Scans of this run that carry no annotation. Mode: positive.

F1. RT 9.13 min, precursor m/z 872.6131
872.6176 <100%>
226.9523 <46%>
869.6511 <42%>
430.9121 <25%>
498.8992 <21%>
265.9620 <16%>
868.6380 <16%>
362.9209 <15%>
359.2429 <15%>
559.5262 <15%>
735.4344 <15%>
560.5195 <14%>
810.5931 <13%>
667.4883 <12%>
870.6635 <12%>
566.9072 <12%>
307.1622 <12%>
212.8474 <11%>
371.2477 <11%>
304.9705 <11%>
573.3679 <11%>
727.5017 <11%>
821.0883 <11%>
327.1829 <11%>
870.5281 <11%>
356.7408 <10%>
410.2285 <10%>
726.6009 <10%>

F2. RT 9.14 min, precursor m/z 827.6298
827.6351 <100%>
825.6595 <49%>
226.9540 <44%>
265.9557 <33%>
798.5665 <31%>
824.5818 <26%>
337.1126 <25%>
559.3728 <23%>
689.9556 <23%>
191.0235 <21%>
814.3727 <21%>
547.3600 <21%>
571.3731 <20%>
363.9468 <19%>
171.0942 <18%>
727.4963 <18%>
187.0646 <18%>
825.1078 <18%>
204.0370 <18%>
545.3777 <17%>
454.0909 <17%>
516.9020 <17%>
823.8770 <17%>
158.9637 <17%>
241.1056 <17%>
514.8922 <16%>
573.3441 <16%>
811.8040 <16%>

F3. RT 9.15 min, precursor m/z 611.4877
611.4886 <100%>
93.0682 <20%>
609.7693 <19%>
609.4639 <19%>
180.8585 <16%>
549.6711 <16%>
573.8860 <16%>
609.5184 <16%>
507.2939 <15%>
542.0009 <15%>
590.7526 <15%>
508.7819 <15%>
524.3604 <15%>
135.0016 <14%>
311.2948 <14%>
589.7621 <14%>
609.9291 <14%>
177.0546 <14%>
295.1840 <14%>
318.0285 <14%>
458.4529 <13%>
129.9887 <13%>
226.9792 <13%>
158.9570 <13%>
290.0883 <13%>
301.1793 <13%>
317.2023 <13%>
329.2177 <13%>

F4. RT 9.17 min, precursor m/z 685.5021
401.2301 <100%>
685.5038 <36%>
402.2334 <17%>
226.9549 <13%>
375.2186 <11%>
683.4877 <10%>
377.2280 <10%>
403.2336 <9%>
682.5336 <8%>
683.5142 <8%>
429.2636 <7%>
674.6176 <7%>
666.7983 <6%>
207.1019 <6%>
443.3330 <6%>
545.4334 <6%>
663.0876 <5%>
667.1007 <5%>
151.1433 <5%>
361.2508 <5%>
109.1001 <5%>
170.0891 <5%>
119.0849 <5%>
259.1707 <5%>
307.8945 <5%>
673.7141 <5%>
405.2558 <5%>
683.9687 <5%>

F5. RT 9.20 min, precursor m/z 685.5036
401.2292 <100%>
685.4994 <43%>
402.2329 <33%>
682.5200 <13%>
682.5280 <11%>
683.5399 <9%>
403.2468 <9%>
375.2115 <8%>
226.9452 <7%>
239.1299 <7%>
387.2588 <6%>
670.0321 <6%>
330.8576 <5%>
660.9370 <5%>
670.6860 <5%>
156.0719 <5%>
361.2083 <5%>
346.9787 <5%>
401.0482 <5%>
682.4166 <5%>
223.0862 <5%>
254.2509 <5%>
473.8170 <5%>
645.4871 <5%>
265.9548 <5%>
411.3623 <5%>
496.3133 <5%>
681.5219 <5%>

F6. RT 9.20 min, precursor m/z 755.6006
755.6034 <100%>
752.5394 <30%>
753.5757 <29%>
753.6490 <23%>
226.9491 <19%>
362.9398 <17%>
712.3904 <15%>
752.9977 <14%>
197.9697 <13%>
158.9650 <12%>
357.7284 <12%>
473.2916 <12%>
753.0407 <12%>
747.6705 <12%>
373.2956 <12%>
718.9703 <12%>
731.8024 <12%>
753.9147 <12%>
258.2106 <12%>
635.2921 <12%>
725.5168 <12%>
727.5055 <12%>
740.4888 <11%>
751.5652 <11%>
713.8554 <11%>
739.4918 <11%>
348.2614 <11%>
449.2551 <11%>

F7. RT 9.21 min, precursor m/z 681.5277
401.2289 <100%>
402.2303 <24%>
337.1139 <18%>
366.1521 <17%>
545.3527 <17%>
226.9498 <16%>
428.2554 <15%>
345.1993 <14%>
401.2754 <14%>
326.9376 <13%>
265.9654 <13%>
177.0571 <12%>
611.4570 <12%>
365.1379 <11%>
352.2285 <11%>
678.5085 <11%>
622.7542 <10%>
343.2181 <10%>
679.7803 <10%>
209.1181 <10%>
297.1549 <10%>
679.9785 <10%>
415.2044 <10%>
576.5340 <10%>
275.0871 <9%>
319.1570 <9%>
337.1665 <9%>
499.2726 <9%>

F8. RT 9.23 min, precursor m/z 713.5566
713.5462 <100%>
710.4976 <20%>
401.2272 <19%>
362.9212 <17%>
711.5468 <16%>
304.9641 <15%>
403.2489 <14%>
429.2561 <13%>
431.2853 <13%>
129.9895 <12%>
440.9416 <12%>
648.5580 <12%>
236.2229 <10%>
687.1811 <10%>
333.9454 <10%>
710.9642 <9%>
711.4550 <9%>
711.8279 <9%>
278.2383 <9%>
526.1403 <9%>
561.3766 <9%>
710.0224 <9%>
710.1621 <9%>
710.7856 <9%>
688.0675 <9%>
694.4826 <9%>
187.9485 <9%>
361.1581 <9%>

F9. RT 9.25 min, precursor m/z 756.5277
756.5300 <100%>
226.9507 <24%>
753.5900 <22%>
430.9183 <17%>
362.9256 <13%>
754.5116 <11%>
686.1513 <11%>
353.0500 <11%>
344.8631 <11%>
403.0018 <11%>
585.4185 <11%>
754.5732 <11%>
373.1902 <10%>
227.9533 <10%>
356.9991 <10%>
692.5836 <10%>
386.7854 <9%>
666.8342 <9%>
583.8511 <9%>
728.0112 <9%>
314.1464 <9%>
689.5107 <9%>
719.9783 <9%>
730.0604 <9%>
266.9847 <9%>
311.9193 <9%>
754.1985 <9%>
265.9615 <9%>

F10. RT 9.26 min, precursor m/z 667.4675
667.4644 <100%>
664.4608 <86%>
226.9521 <81%>
647.4679 <43%>
365.1313 <41%>
158.9637 <36%>
665.4672 <36%>
294.9344 <33%>
325.1960 <30%>
362.9288 <30%>
663.4781 <29%>
664.9414 <29%>
663.5242 <27%>
255.0664 <27%>
619.0775 <26%>
640.7468 <24%>
649.1145 <24%>
283.3138 <24%>
401.2543 <23%>
630.4513 <23%>
255.0886 <22%>
299.0226 <22%>
644.0883 <22%>
343.2291 <22%>
414.2726 <22%>
664.8689 <21%>
603.4584 <20%>
665.5341 <20%>

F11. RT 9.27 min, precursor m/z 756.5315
756.5340 <100%>
226.9545 <14%>
753.5894 <11%>
755.0085 <8%>
430.9276 <8%>
719.9810 <8%>
265.9684 <8%>
754.8692 <7%>
754.0038 <6%>
420.9715 <5%>
689.5213 <5%>
730.1760 <5%>
668.7792 <5%>
722.2344 <5%>
741.4712 <5%>
343.2194 <5%>
607.8503 <5%>
727.5126 <5%>
728.0092 <5%>
728.5220 <5%>
270.1566 <5%>
568.3940 <5%>
651.7845 <5%>
753.2133 <5%>
720.1037 <5%>
723.4694 <5%>
744.5142 <5%>
752.5256 <5%>

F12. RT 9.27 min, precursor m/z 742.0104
226.9543 <100%>
265.9641 <69%>
742.0125 <58%>
294.9321 <26%>
362.9251 <23%>
740.4911 <21%>
739.5981 <21%>
158.9631 <20%>
738.5308 <20%>
267.9744 <20%>
644.4946 <19%>
665.2868 <18%>
709.4762 <18%>
582.0624 <18%>
739.5494 <18%>
469.9232 <17%>
605.9052 <17%>
159.0753 <17%>
111.1305 <17%>
401.9419 <16%>
471.9939 <16%>
637.5367 <16%>
739.0636 <16%>
500.9331 <15%>
646.8548 <15%>
724.2612 <15%>
602.9380 <15%>
723.5015 <15%>

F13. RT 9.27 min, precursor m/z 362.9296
158.9659 <100%>
226.9532 <95%>
360.2484 <68%>
361.2342 <66%>
243.1059 <50%>
246.9801 <48%>
307.1172 <48%>
189.8876 <47%>
236.9923 <43%>
244.0916 <39%>
193.0822 <36%>
340.0731 <36%>
317.2123 <35%>
163.9755 <32%>
293.1011 <32%>
129.0706 <31%>
122.0633 <31%>
274.2312 <25%>
343.0315 <24%>
83.0790 <23%>
102.0363 <22%>
220.1328 <22%>
347.1429 <22%>
104.0748 <21%>

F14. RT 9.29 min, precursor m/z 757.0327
757.0308 <100%>
755.5270 <10%>
753.5698 <7%>
727.5260 <6%>
294.9374 <5%>
430.9174 <5%>
362.9279 <4%>
401.9345 <4%>
753.6232 <4%>
753.5201 <4%>
226.9509 <4%>
748.9175 <4%>
754.5221 <4%>
754.6475 <4%>
755.1389 <3%>
158.9666 <3%>
340.1055 <3%>
710.2803 <3%>
352.8876 <3%>
337.1160 <3%>
754.9156 <3%>
614.8359 <3%>
754.0095 <3%>
689.5391 <3%>
459.3645 <3%>
459.5605 <3%>
654.7720 <3%>
724.7363 <3%>

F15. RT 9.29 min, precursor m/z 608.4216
608.4227 <100%>
605.4651 <22%>
129.9855 <21%>
226.9492 <19%>
265.9652 <18%>
109.0979 <14%>
589.7483 <14%>
348.2250 <13%>
304.9807 <13%>
565.4291 <13%>
353.3160 <13%>
158.9620 <13%>
433.3410 <12%>
135.0017 <12%>
589.3910 <12%>
195.0987 <12%>
593.5113 <11%>
590.4197 <11%>
332.3972 <11%>
508.4820 <11%>
59.0590 <10%>
197.9698 <10%>
540.3962 <10%>
381.1402 <10%>
391.0293 <10%>
568.3076 <10%>
606.4346 <10%>
210.1115 <9%>

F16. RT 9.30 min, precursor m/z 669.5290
667.1300 <100%>
669.5277 <82%>
666.7965 <61%>
667.4749 <57%>
226.9543 <44%>
667.7970 <32%>
661.3575 <19%>
265.9607 <18%>
645.8875 <18%>
129.9886 <17%>
401.9338 <17%>
311.2975 <16%>
385.2336 <16%>
666.5241 <16%>
362.9250 <14%>
197.9728 <14%>
386.2350 <14%>
605.4672 <14%>
667.3654 <14%>
665.9997 <13%>
283.3019 <12%>
158.9634 <12%>
283.2684 <11%>
355.9186 <11%>
389.2422 <11%>
375.2699 <11%>
648.4270 <11%>
470.3183 <11%>

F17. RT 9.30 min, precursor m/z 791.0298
757.0314 <100%>
226.9555 <49%>
756.5289 <43%>
757.5283 <43%>
788.5700 <30%>
362.9252 <26%>
787.5645 <25%>
787.6142 <23%>
788.5861 <22%>
430.9169 <19%>
721.5192 <14%>
789.0665 <14%>
789.5141 <12%>
466.2862 <12%>
239.9890 <11%>
206.0529 <11%>
724.5062 <11%>
747.0468 <11%>
255.2448 <11%>
368.2383 <11%>
169.0506 <10%>
365.9637 <10%>
417.2783 <10%>
168.0644 <10%>
217.1567 <10%>
318.9444 <10%>
373.9344 <10%>
495.2914 <10%>

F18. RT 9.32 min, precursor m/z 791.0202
757.0316 <100%>
756.5256 <93%>
757.5316 <63%>
787.5719 <42%>
226.9512 <34%>
758.0329 <28%>
788.5838 <27%>
158.9631 <26%>
402.9528 <18%>
787.6398 <17%>
261.1097 <17%>
705.8321 <16%>
757.6900 <16%>
788.8970 <16%>
788.0947 <15%>
763.9868 <15%>
671.3793 <15%>
103.9910 <14%>
430.8991 <14%>
537.9049 <14%>
576.5546 <14%>
657.4480 <14%>
754.4367 <14%>
758.5406 <14%>
760.5445 <14%>
778.1056 <14%>
435.2036 <14%>
530.9955 <13%>

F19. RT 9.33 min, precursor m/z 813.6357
813.6343 <100%>
226.9511 <43%>
811.5842 <37%>
265.9597 <30%>
811.6254 <26%>
362.9268 <26%>
304.9688 <25%>
469.9136 <23%>
266.9679 <21%>
498.8969 <20%>
809.5254 <17%>
588.5677 <16%>
403.9473 <16%>
809.6212 <16%>
346.1373 <15%>
365.1483 <15%>
431.9202 <15%>
582.9609 <15%>
691.4675 <15%>
779.7650 <15%>
783.0187 <15%>
191.0966 <15%>
295.2273 <15%>
769.0794 <15%>
776.5089 <14%>
811.8336 <14%>
782.2491 <14%>
784.5143 <14%>

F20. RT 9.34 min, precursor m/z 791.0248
756.5255 <100%>
757.0275 <73%>
757.5289 <36%>
226.9523 <24%>
787.5701 <24%>
788.5678 <19%>
789.0662 <14%>
362.9293 <13%>
758.5402 <12%>
758.0408 <10%>
756.6165 <10%>
761.0894 <10%>
756.3679 <8%>
759.0239 <8%>
265.9609 <8%>
787.6786 <8%>
755.0723 <8%>
767.1249 <8%>
788.3698 <8%>
788.0563 <7%>
284.9024 <7%>
758.1463 <7%>
197.9696 <7%>
364.1468 <7%>
740.6292 <7%>
158.9723 <7%>
759.2747 <7%>
282.1334 <7%>

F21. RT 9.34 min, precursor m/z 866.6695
866.6678 <100%>
226.9514 <60%>
265.9648 <45%>
362.9325 <40%>
158.9645 <33%>
613.4097 <29%>
864.6163 <29%>
611.3779 <26%>
267.2122 <24%>
519.9839 <21%>
585.3147 <21%>
863.6318 <21%>
383.2074 <20%>
191.0312 <20%>
807.7670 <19%>
552.2375 <19%>
819.0757 <19%>
835.2722 <19%>
326.2007 <18%>
698.9774 <18%>
802.8745 <18%>
252.8738 <18%>
325.1565 <18%>
459.1248 <18%>
614.3939 <18%>
832.5904 <18%>
135.0033 <17%>
243.9433 <17%>

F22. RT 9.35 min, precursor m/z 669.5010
226.9518 <100%>
666.7934 <94%>
669.5056 <87%>
667.4714 <81%>
667.1249 <59%>
265.9608 <43%>
667.7885 <29%>
667.5450 <28%>
239.1252 <25%>
666.9728 <24%>
337.1043 <20%>
430.9055 <20%>
191.0806 <18%>
666.4785 <18%>
666.9100 <18%>
362.9323 <18%>
385.2346 <18%>
649.1548 <17%>
347.2193 <17%>
647.8003 <16%>
613.5532 <16%>
196.9497 <16%>
126.9843 <14%>
226.9819 <14%>
569.3735 <14%>
589.3800 <14%>
569.7199 <14%>
252.1182 <13%>

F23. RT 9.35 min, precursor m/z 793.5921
793.5969 <100%>
757.0285 <79%>
757.5284 <44%>
756.5267 <39%>
758.0296 <19%>
158.9573 <10%>
791.0353 <9%>
265.9690 <8%>
791.5541 <7%>
226.9486 <7%>
790.5596 <7%>
440.9442 <7%>
758.2120 <7%>
791.5965 <7%>
277.1654 <6%>
792.0225 <6%>
218.9268 <6%>
757.4310 <6%>
771.2004 <6%>
307.1578 <6%>
351.2289 <6%>
708.5202 <6%>
756.7368 <6%>
333.4014 <6%>
430.9162 <5%>
129.1130 <5%>
422.8773 <5%>
522.9355 <5%>

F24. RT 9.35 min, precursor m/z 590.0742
590.0713 <100%>
588.5433 <41%>
275.1635 <33%>
587.5516 <23%>
588.4725 <21%>
587.4540 <19%>
261.1425 <17%>
158.9618 <13%>
161.0243 <13%>
247.8330 <12%>
165.1483 <11%>
218.9268 <11%>
558.8931 <11%>
77.8914 <10%>
573.9615 <10%>
227.0149 <10%>
321.1315 <9%>
127.0336 <9%>
588.4222 <9%>
317.9076 <9%>
323.0515 <9%>
255.9213 <9%>
276.1599 <9%>
521.4028 <9%>
543.0145 <9%>
216.0909 <8%>
226.9545 <8%>
303.1987 <8%>

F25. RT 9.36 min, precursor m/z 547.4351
263.1632 <100%>
264.1628 <67%>
547.4347 <31%>
545.3071 <22%>
195.1736 <19%>
307.1549 <19%>
298.3474 <19%>
78.9005 <18%>
531.2958 <18%>
64.0012 <17%>
262.7522 <17%>
501.3727 <17%>
110.0700 <16%>
184.0927 <16%>
226.9554 <16%>
127.0787 <15%>
262.9521 <15%>
544.4670 <15%>
489.3173 <14%>
346.2350 <14%>
545.5300 <14%>
182.0828 <13%>
275.0908 <13%>
545.3443 <13%>
545.3918 <13%>
132.9830 <13%>
197.0868 <13%>
503.4185 <13%>

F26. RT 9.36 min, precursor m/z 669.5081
667.4674 <100%>
669.5104 <82%>
667.1155 <77%>
666.7878 <62%>
239.1298 <48%>
667.5075 <43%>
226.9552 <33%>
666.4704 <30%>
385.2259 <27%>
667.1846 <23%>
312.3028 <22%>
265.9607 <20%>
359.2161 <19%>
158.9660 <18%>
601.9509 <18%>
535.7971 <17%>
284.9164 <17%>
548.6183 <17%>
666.9821 <17%>
362.9242 <16%>
375.8439 <16%>
359.2425 <16%>
664.2805 <16%>
329.0917 <15%>
360.2231 <15%>
351.1551 <15%>
467.2613 <15%>
607.8981 <15%>

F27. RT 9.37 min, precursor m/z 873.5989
871.6792 <100%>
226.9521 <99%>
871.6436 <74%>
566.8796 <59%>
870.6291 <57%>
870.6778 <53%>
362.9319 <53%>
869.6564 <48%>
401.9352 <45%>
265.9618 <43%>
634.8798 <42%>
872.0590 <38%>
469.9204 <38%>
430.9120 <35%>
871.1273 <32%>
371.2589 <30%>
793.0067 <29%>
851.9364 <29%>
405.3131 <29%>
345.1924 <28%>
497.3246 <28%>
869.6143 <27%>
216.1381 <27%>
96.8859 <26%>
127.0765 <26%>
437.2864 <26%>
851.5650 <26%>
871.7285 <26%>

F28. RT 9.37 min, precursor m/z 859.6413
792.5948 <100%>
859.6443 <81%>
857.6609 <72%>
793.5983 <67%>
226.9543 <16%>
430.9128 <15%>
814.5663 <15%>
401.9368 <12%>
815.5601 <10%>
377.3605 <10%>
384.1196 <9%>
323.1451 <9%>
353.1702 <9%>
794.5984 <9%>
198.1295 <9%>
191.0535 <9%>
504.2908 <8%>
246.1989 <8%>
683.4362 <8%>
830.6366 <8%>
174.1534 <8%>
214.1547 <8%>
403.2381 <8%>
728.5151 <8%>
185.0247 <8%>
372.9697 <8%>
824.0703 <8%>
857.5124 <8%>

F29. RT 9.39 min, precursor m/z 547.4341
263.1665 <100%>
547.4345 <51%>
264.1625 <29%>
298.3646 <14%>
195.0930 <13%>
107.0868 <12%>
262.1593 <12%>
441.1786 <11%>
545.7945 <11%>
49.0253 <10%>
232.0311 <10%>
263.0197 <10%>
466.3073 <10%>
150.9427 <10%>
205.0833 <10%>
226.9523 <10%>
337.1814 <10%>
545.3207 <10%>
305.1754 <10%>
456.0924 <9%>
545.4972 <9%>
371.1667 <9%>
483.3836 <9%>
519.9755 <9%>
161.0523 <8%>
191.1084 <8%>
432.2112 <8%>
466.2299 <8%>

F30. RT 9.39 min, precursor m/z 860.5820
792.5999 <100%>
793.5995 <69%>
858.6678 <63%>
857.6681 <46%>
794.6074 <44%>
158.9665 <25%>
718.5035 <24%>
601.4067 <22%>
373.2422 <20%>
362.9359 <19%>
856.3353 <18%>
857.8281 <18%>
226.9510 <18%>
378.1951 <18%>
684.1689 <17%>
277.9741 <17%>
777.5374 <16%>
810.5681 <16%>
279.1354 <16%>
338.8815 <16%>
857.5617 <16%>
292.1988 <15%>
417.2576 <15%>
534.3387 <15%>
857.2433 <15%>
501.3858 <15%>
557.3483 <15%>
141.1017 <15%>

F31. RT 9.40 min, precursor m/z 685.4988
401.2295 <100%>
402.2304 <28%>
685.5089 <28%>
683.4651 <15%>
683.5529 <12%>
403.2285 <11%>
682.5688 <11%>
357.2420 <9%>
666.8051 <9%>
681.9868 <9%>
129.9912 <8%>
629.5269 <8%>
489.2598 <8%>
596.3967 <8%>
377.2322 <7%>
156.0596 <7%>
321.1854 <7%>
333.9540 <7%>
142.9359 <7%>
587.4128 <7%>
403.2561 <7%>
667.4709 <7%>
669.9813 <7%>
385.2580 <7%>
682.5350 <7%>
279.1656 <7%>
640.4052 <7%>
131.0933 <6%>

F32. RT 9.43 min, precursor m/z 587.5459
587.5509 <100%>
333.2018 <60%>
332.1862 <28%>
317.1741 <27%>
585.4232 <27%>
487.3257 <27%>
177.0305 <24%>
543.3854 <23%>
585.4653 <22%>
264.9254 <22%>
129.9866 <21%>
365.1303 <21%>
282.0399 <21%>
349.1971 <21%>
362.9184 <21%>
379.0768 <21%>
71.0731 <20%>
445.2598 <20%>
500.2637 <20%>
158.9682 <19%>
443.8845 <19%>
584.4181 <19%>
163.8756 <18%>
329.2498 <18%>
200.9577 <18%>
305.1745 <18%>

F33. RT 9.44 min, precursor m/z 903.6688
226.9502 <100%>
362.9333 <69%>
430.9116 <60%>
903.6650 <53%>
872.6342 <46%>
498.8961 <40%>
901.6104 <37%>
873.1111 <31%>
566.8806 <26%>
901.7578 <22%>
435.1758 <22%>
899.6896 <22%>
899.6428 <21%>
873.5892 <21%>
265.9626 <20%>
634.8768 <20%>
838.8392 <19%>
588.5536 <19%>
874.1274 <19%>
883.2934 <18%>
158.9700 <17%>
265.1488 <17%>
276.2590 <17%>
901.6824 <17%>
900.6235 <16%>
216.9658 <16%>
301.2203 <16%>
834.7321 <15%>

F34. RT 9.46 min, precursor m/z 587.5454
587.5433 <100%>
226.9531 <36%>
192.1035 <16%>
333.2051 <16%>
585.4701 <15%>
305.1832 <14%>
303.1787 <14%>
453.2823 <14%>
585.8771 <13%>
265.9660 <13%>
271.1649 <13%>
90.9788 <12%>
291.1915 <12%>
247.0996 <12%>
365.1320 <12%>
431.4686 <11%>
437.7740 <11%>
455.1852 <11%>
139.9104 <11%>
315.1781 <10%>
402.4448 <10%>
490.1365 <10%>
553.8713 <10%>
109.0617 <10%>
311.0822 <10%>
365.3221 <10%>
423.9183 <10%>
287.1622 <10%>

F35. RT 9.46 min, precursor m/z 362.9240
158.9621 <100%>
226.9505 <55%>
361.2266 <38%>
361.2015 <25%>
243.0941 <25%>
296.0573 <22%>
238.9194 <21%>
229.0736 <20%>
158.9930 <19%>
90.9731 <18%>
62.9266 <18%>
105.0335 <18%>
129.9927 <18%>
189.0591 <17%>
360.2370 <17%>
344.1856 <16%>
319.2509 <16%>
204.0722 <15%>
358.3396 <14%>
360.3525 <14%>
240.1782 <14%>
227.9584 <14%>
297.1326 <14%>
344.2557 <13%>
343.1571 <12%>
361.2763 <12%>
104.1428 <12%>
324.8858 <12%>

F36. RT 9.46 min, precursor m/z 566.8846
226.9504 <100%>
158.9637 <90%>
499.3738 <15%>
243.9433 <13%>
118.9949 <13%>
282.2763 <12%>
310.3076 <10%>
161.0095 <10%>
228.9743 <10%>
235.1263 <10%>
283.2742 <10%>
402.7680 <10%>
267.1619 <9%>
273.1791 <9%>
447.3367 <9%>
265.9477 <9%>
159.9653 <9%>
492.0799 <9%>
120.9814 <9%>
228.9442 <9%>
296.2147 <9%>
294.9295 <8%>
375.2438 <8%>
156.9441 <8%>
564.4888 <8%>
185.0829 <8%>
247.1246 <8%>
266.9637 <8%>

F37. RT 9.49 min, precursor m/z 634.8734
226.9505 <100%>
158.9626 <53%>
362.9260 <32%>
430.9116 <23%>
364.9230 <15%>
228.9592 <15%>
294.9330 <11%>
631.4776 <10%>
283.2518 <10%>
184.9016 <9%>
633.1397 <9%>
230.0889 <8%>
226.8638 <8%>
292.9484 <8%>
632.4589 <8%>
311.3053 <8%>
499.3894 <8%>
226.9938 <8%>
382.2948 <8%>
498.9138 <8%>
525.2358 <8%>
49.9679 <7%>
632.7667 <7%>
75.0015 <7%>
216.9294 <7%>
265.9639 <7%>
307.1978 <7%>
283.2785 <7%>

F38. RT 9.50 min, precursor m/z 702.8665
226.9514 <100%>
158.9643 <46%>
362.9270 <30%>
401.2318 <21%>
365.1383 <20%>
227.9565 <16%>
702.8572 <15%>
445.2554 <15%>
585.4086 <15%>
391.2209 <14%>
404.9480 <14%>
206.1323 <13%>
699.5105 <13%>
379.7274 <13%>
295.9391 <12%>
566.4446 <12%>
116.9201 <12%>
679.1681 <12%>
159.9752 <12%>
688.0795 <12%>
105.9736 <11%>
49.0294 <11%>
285.0769 <11%>
298.9192 <11%>
422.8853 <11%>
161.0164 <11%>
679.8367 <10%>
129.9934 <10%>

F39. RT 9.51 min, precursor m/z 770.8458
226.9510 <100%>
158.9644 <30%>
262.2553 <22%>
486.2935 <18%>
485.2990 <12%>
362.9266 <11%>
228.9514 <11%>
265.9640 <10%>
430.9159 <9%>
561.5710 <8%>
145.1408 <8%>
294.9384 <7%>
107.9706 <6%>
250.2568 <6%>
501.3654 <6%>
151.9237 <6%>
429.2762 <6%>
129.9934 <6%>
545.0876 <6%>
218.1008 <6%>
264.2556 <6%>
301.2064 <6%>
337.1224 <6%>
499.2899 <6%>
512.6503 <6%>
578.3574 <6%>
90.9774 <6%>
131.8477 <6%>

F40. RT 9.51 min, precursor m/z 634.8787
226.9513 <100%>
158.9641 <35%>
227.9572 <18%>
226.9908 <13%>
362.9276 <12%>
631.4981 <11%>
159.9712 <10%>
379.2587 <9%>
161.0318 <9%>
129.9879 <8%>
324.2032 <8%>
431.9212 <8%>
239.1266 <8%>
65.9759 <8%>
162.9375 <8%>
177.0887 <8%>
609.0789 <8%>
312.2986 <8%>
315.0280 <7%>
383.2735 <7%>
430.9464 <7%>
602.4180 <7%>
90.9770 <7%>
254.2063 <7%>
226.7662 <6%>
283.2768 <6%>
186.0780 <6%>
228.9551 <6%>

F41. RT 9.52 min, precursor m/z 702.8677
226.9518 <100%>
158.9649 <34%>
227.9518 <20%>
700.5175 <12%>
362.9293 <11%>
393.2258 <11%>
196.7907 <11%>
403.2415 <11%>
275.1992 <10%>
237.1078 <10%>
700.4348 <10%>
91.9798 <10%>
698.8116 <9%>
163.0341 <9%>
635.4926 <9%>
699.5072 <9%>
375.2268 <9%>
242.7939 <8%>
415.2450 <8%>
148.9216 <8%>
360.2679 <8%>
282.8655 <8%>
297.9885 <8%>
241.8621 <8%>
366.1913 <8%>
217.1212 <8%>
295.9735 <8%>
447.2600 <8%>

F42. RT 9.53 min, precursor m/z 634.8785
226.9527 <100%>
158.9631 <40%>
362.9451 <14%>
229.0178 <11%>
574.7767 <11%>
478.3337 <11%>
129.9890 <10%>
493.8091 <10%>
383.2855 <10%>
400.7616 <10%>
430.9066 <10%>
632.6385 <10%>
218.9240 <10%>
78.9163 <10%>
211.1271 <10%>
590.0563 <10%>
142.9524 <9%>
294.9447 <9%>
510.3212 <9%>
291.6855 <9%>
295.1667 <9%>
198.1992 <9%>
327.2289 <9%>
589.4141 <8%>
311.2993 <8%>
363.2558 <8%>
253.0095 <8%>
503.3063 <8%>

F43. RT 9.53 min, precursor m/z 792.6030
792.5975 <100%>
757.0366 <37%>
226.9546 <26%>
756.5283 <24%>
757.5280 <13%>
265.9614 <13%>
352.8969 <11%>
789.5817 <10%>
566.8948 <7%>
625.3970 <7%>
790.5783 <7%>
790.0397 <7%>
402.9481 <7%>
266.9741 <6%>
592.8225 <6%>
760.2233 <6%>
536.6943 <6%>
790.8063 <6%>
408.9799 <6%>
789.6283 <5%>
449.8622 <5%>
650.5948 <5%>
721.5640 <5%>
769.4402 <5%>
193.8200 <5%>
757.1178 <5%>
771.4272 <5%>
317.9396 <5%>

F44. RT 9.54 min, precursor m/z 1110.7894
226.9499 <100%>
430.9138 <79%>
362.9280 <68%>
498.8989 <30%>
702.8650 <23%>
294.9369 <23%>
158.9653 <21%>
227.9537 <19%>
566.8973 <17%>
703.8683 <17%>
1107.8190 <16%>
498.9660 <14%>
342.0476 <13%>
497.9405 <13%>
327.0526 <13%>
137.8373 <13%>
343.2181 <13%>
531.2171 <13%>
128.8398 <12%>
364.3975 <12%>
381.4229 <12%>
1100.8077 <12%>
242.9519 <12%>
431.9252 <12%>
527.8721 <12%>
431.2027 <12%>
499.3748 <12%>
624.8650 <12%>

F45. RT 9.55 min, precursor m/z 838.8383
226.9496 <100%>
158.9632 <41%>
362.9254 <19%>
430.9080 <15%>
90.9752 <7%>
265.9626 <7%>
227.9527 <6%>
835.5724 <6%>
294.9349 <6%>
313.0993 <5%>
364.9124 <5%>
747.5261 <5%>
547.3212 <5%>
836.8906 <5%>
756.7042 <5%>
90.0803 <4%>
73.9599 <4%>
273.2454 <4%>
488.5890 <4%>
801.6324 <4%>
835.0466 <4%>
699.4376 <4%>
371.1648 <4%>
498.8974 <4%>
633.1411 <4%>
227.9017 <4%>
581.4057 <4%>
701.4796 <4%>

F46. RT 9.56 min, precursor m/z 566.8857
226.9519 <100%>
158.9615 <57%>
156.9519 <13%>
310.3117 <12%>
173.1960 <12%>
294.9366 <11%>
179.1235 <10%>
227.0088 <10%>
90.9806 <10%>
151.9599 <9%>
229.0800 <8%>
93.0773 <8%>
361.0065 <8%>
299.3069 <8%>
271.1457 <8%>
565.3500 <8%>
146.1025 <8%>
159.9631 <8%>
252.9104 <8%>
362.9210 <8%>
282.2860 <7%>
564.6552 <7%>
232.9820 <7%>
366.1404 <7%>
227.0860 <7%>
366.8903 <7%>
430.9243 <7%>
564.8868 <6%>

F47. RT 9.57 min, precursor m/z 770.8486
226.9527 <100%>
362.9244 <47%>
430.9121 <30%>
158.9636 <20%>
498.8991 <20%>
294.9366 <20%>
566.8931 <12%>
767.5888 <9%>
265.9597 <6%>
228.9606 <5%>
567.8754 <5%>
502.9259 <5%>
768.7120 <5%>
634.8948 <5%>
768.5416 <5%>
759.7116 <4%>
766.9857 <4%>
117.0941 <4%>
754.2624 <4%>
702.8548 <4%>
756.1313 <4%>
725.5151 <4%>
768.0228 <4%>
112.0457 <4%>
167.9245 <4%>
430.9994 <4%>
634.8587 <4%>
739.5242 <4%>

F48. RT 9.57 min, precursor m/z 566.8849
226.9508 <100%>
158.9635 <32%>
158.9901 <17%>
159.9659 <15%>
362.9334 <14%>
282.2882 <12%>
283.2763 <10%>
160.9660 <9%>
371.1655 <9%>
227.9538 <8%>
193.0783 <8%>
90.9783 <8%>
129.9818 <8%>
135.1537 <8%>
125.1533 <8%>
357.1411 <8%>
249.1365 <8%>
123.0731 <7%>
125.9085 <7%>
519.4299 <7%>
193.1225 <7%>
311.2167 <7%>
413.2163 <7%>
151.1059 <6%>
495.3557 <6%>
161.0189 <6%>
310.3368 <6%>
295.9454 <6%>

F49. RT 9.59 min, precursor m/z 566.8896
226.9521 <100%>
158.9631 <80%>
228.9515 <20%>
90.9755 <18%>
362.9259 <14%>
294.9326 <13%>
227.9611 <13%>
282.2770 <12%>
189.0465 <10%>
284.2885 <9%>
153.1640 <8%>
227.9805 <8%>
66.0212 <8%>
299.9206 <8%>
144.9301 <7%>
298.9056 <7%>
73.0515 <7%>
232.9070 <7%>
137.8676 <7%>
357.1606 <7%>
160.9637 <7%>
430.9137 <7%>
91.9797 <6%>
119.9454 <6%>
334.1644 <6%>
129.9866 <6%>
86.0279 <6%>
99.0606 <6%>

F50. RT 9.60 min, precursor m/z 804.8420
226.9520 <100%>
158.9640 <69%>
702.8555 <53%>
566.8886 <51%>
430.9162 <48%>
362.9281 <48%>
498.8992 <45%>
634.8779 <24%>
770.8490 <18%>
294.9413 <17%>
605.8864 <15%>
500.8954 <15%>
469.9128 <14%>
711.0738 <14%>
785.1291 <14%>
537.9076 <13%>
801.5115 <13%>
401.9525 <13%>
423.0245 <13%>
587.5325 <12%>
129.9572 <12%>
737.5461 <12%>
140.1182 <12%>
360.1582 <12%>
774.5007 <12%>
802.0745 <12%>
801.5868 <12%>
250.8190 <11%>

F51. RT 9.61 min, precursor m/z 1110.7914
430.9156 <100%>
226.9508 <70%>
702.8667 <61%>
838.8425 <55%>
362.9271 <54%>
566.8810 <51%>
498.8989 <40%>
634.8785 <32%>
770.8482 <32%>
1042.7993 <32%>
1110.7877 <31%>
158.9615 <28%>
974.8042 <28%>
1076.7683 <23%>
294.9359 <22%>
558.8668 <20%>
567.8951 <20%>
906.8217 <20%>
761.6545 <17%>
792.3557 <17%>
471.3960 <16%>
499.8990 <16%>
973.4890 <16%>
444.9719 <16%>
503.4354 <16%>
573.7186 <15%>
892.2755 <15%>
1076.8900 <15%>

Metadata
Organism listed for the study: Homo sapiens
Instrument: maXis
Study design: Swab samples were collected from a laptop surface and analysed by LC-MS/MS to profile surface chemistry.
Preparation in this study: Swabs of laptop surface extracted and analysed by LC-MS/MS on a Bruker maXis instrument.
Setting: laptop surface
Material: laptop surface swab
Dataset: laptop v3
Repository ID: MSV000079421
